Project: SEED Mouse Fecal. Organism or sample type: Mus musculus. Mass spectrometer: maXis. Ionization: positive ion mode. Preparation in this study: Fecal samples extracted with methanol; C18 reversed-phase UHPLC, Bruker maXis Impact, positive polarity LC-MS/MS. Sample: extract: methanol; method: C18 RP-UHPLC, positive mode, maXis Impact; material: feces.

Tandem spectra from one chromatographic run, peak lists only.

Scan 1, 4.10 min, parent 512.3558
70.068:11,
86.098:15,
120.083:18,
143.122:23,
171.117:18,
183.154:5,
204.092:19,
229.160:100,
230.162:17,
342.248:5

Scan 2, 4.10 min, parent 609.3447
120.084:18,
213.165:15,
343.171:16,
344.181:14,
359.168:60,
360.174:27,
466.244:100,
467.249:55,
468.257:34,
591.329:29

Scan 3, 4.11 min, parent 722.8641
86.099:27,
136.079:34,
183.116:34,
186.129:19,
200.145:21,
211.112:27,
228.139:100,
282.187:18,
333.199:21,
378.174:25

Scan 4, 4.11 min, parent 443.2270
86.098:6,
110.074:10,
120.085:9,
145.032:49,
146.035:6,
177.059:100,
178.061:8,
250.152:17,
267.176:21,
441.256:8

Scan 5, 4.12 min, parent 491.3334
86.099:59,
120.084:100,
185.169:96,
213.165:44,
219.152:15,
228.052:16,
229.159:15,
233.171:47,
261.164:16,
279.177:36

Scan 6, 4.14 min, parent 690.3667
86.099:36,
110.074:16,
120.083:30,
195.091:15,
199.185:100,
200.188:14,
227.108:15,
227.180:57,
228.184:11,
404.200:13

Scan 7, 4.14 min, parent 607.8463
104.055:57,
110.074:56,
120.084:100,
155.084:89,
166.090:80,
186.128:40,
239.119:38,
364.241:83,
451.210:53,
465.291:39

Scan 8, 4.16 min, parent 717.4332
120.084:20,
132.105:8,
185.169:30,
213.165:48,
229.160:100,
230.162:12,
249.129:8,
277.124:19,
360.236:19,
489.281:21

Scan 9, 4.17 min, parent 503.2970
86.100:11,
112.114:11,
116.074:30,
120.083:31,
159.094:7,
169.138:24,
213.165:100,
214.167:15,
241.160:32,
263.145:34

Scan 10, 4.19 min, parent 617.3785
196.149:14,
197.133:26,
214.160:74,
224.144:17,
242.155:61,
263.145:100,
264.148:17,
338.217:14,
355.242:43,
540.017:24

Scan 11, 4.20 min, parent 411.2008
117.036:6,
145.032:38,
147.048:38,
148.051:4,
149.063:5,
177.059:100,
178.062:10,
218.123:5,
235.149:10,
265.161:6

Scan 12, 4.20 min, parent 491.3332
86.099:68,
120.084:73,
166.090:16,
184.078:19,
185.169:100,
213.165:60,
219.152:17,
233.171:26,
261.166:21,
279.175:37

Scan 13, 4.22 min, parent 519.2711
86.098:11,
110.074:34,
120.084:15,
126.025:15,
136.079:100,
209.144:15,
237.140:12,
249.165:21,
337.260:15,
462.278:10

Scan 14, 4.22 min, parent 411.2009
85.030:11,
119.052:7,
123.047:11,
145.032:41,
147.048:39,
177.058:100,
178.063:10,
235.148:11,
249.153:12,
265.162:8

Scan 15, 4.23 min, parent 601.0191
86.099:40,
120.084:56,
237.139:55,
263.144:42,
295.171:40,
310.183:42,
313.181:34,
323.166:35,
331.206:100,
350.226:50

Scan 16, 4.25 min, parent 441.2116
117.036:4,
145.032:32,
146.035:3,
149.063:3,
177.059:100,
178.062:12,
265.161:11

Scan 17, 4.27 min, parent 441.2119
117.036:5,
145.032:38,
146.036:5,
149.063:4,
177.059:100,
178.062:12,
265.161:8

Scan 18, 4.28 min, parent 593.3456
343.173:71,
344.180:100,
345.184:24,
346.188:3,
468.259:28,
469.265:21,
470.271:7,
591.330:4,
593.346:45

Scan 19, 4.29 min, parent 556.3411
86.099:39,
110.073:39,
120.084:100,
209.145:34,
233.170:78,
237.140:23,
251.156:20,
261.166:38,
368.236:27,
371.201:37

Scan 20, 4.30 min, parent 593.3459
343.173:74,
344.180:100,
345.184:24,
468.259:23,
469.266:19,
470.270:5,
591.330:7,
593.346:41

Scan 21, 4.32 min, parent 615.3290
120.084:48,
136.079:98,
207.118:100,
210.080:30,
235.113:90,
334.180:30,
365.156:69,
366.164:33,
613.311:38,
615.328:54

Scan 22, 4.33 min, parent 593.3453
343.173:100,
344.179:58,
345.185:17,
466.244:6,
467.250:5,
468.258:9,
469.265:7,
470.275:13,
591.330:14,
593.344:15

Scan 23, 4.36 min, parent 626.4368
227.180:7,
298.220:7,
466.242:22,
467.250:16,
468.255:9,
541.020:13,
591.327:7,
623.043:100,
624.046:28,
626.435:22

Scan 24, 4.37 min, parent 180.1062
91.055:8,
105.068:8,
106.069:32,
107.076:10,
120.084:100,
121.091:76,
123.083:11,
134.099:8,
135.083:13,
180.107:16

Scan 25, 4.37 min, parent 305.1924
120.083:7,
122.063:6,
136.079:8,
179.135:11,
180.106:100,
181.109:11,
192.142:5,
262.222:14,
290.218:81,
291.223:5

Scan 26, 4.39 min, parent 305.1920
122.063:9,
136.079:16,
179.134:17,
180.106:44,
181.109:6,
192.143:8,
262.223:18,
289.234:5,
290.218:100,
291.222:10

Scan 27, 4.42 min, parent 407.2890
86.099:20,
95.088:18,
120.083:27,
147.119:19,
315.057:25,
331.088:100,
353.253:48,
370.281:21,
371.265:23,
388.289:33

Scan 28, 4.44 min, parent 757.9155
86.098:90,
169.101:80,
173.132:44,
233.155:48,
358.168:42,
411.231:60,
526.263:78,
639.348:84,
752.433:100,
753.433:48

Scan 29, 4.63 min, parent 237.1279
91.056:4,
92.052:18,
107.088:5,
119.075:6,
134.099:55,
152.110:100,
153.114:4,
162.092:7,
180.106:15,
191.121:9

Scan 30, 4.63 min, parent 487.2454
182.086:7,
253.199:5,
259.175:9,
295.170:6,
335.241:9,
353.255:47,
354.258:12,
371.265:100,
372.270:26,
373.271:5
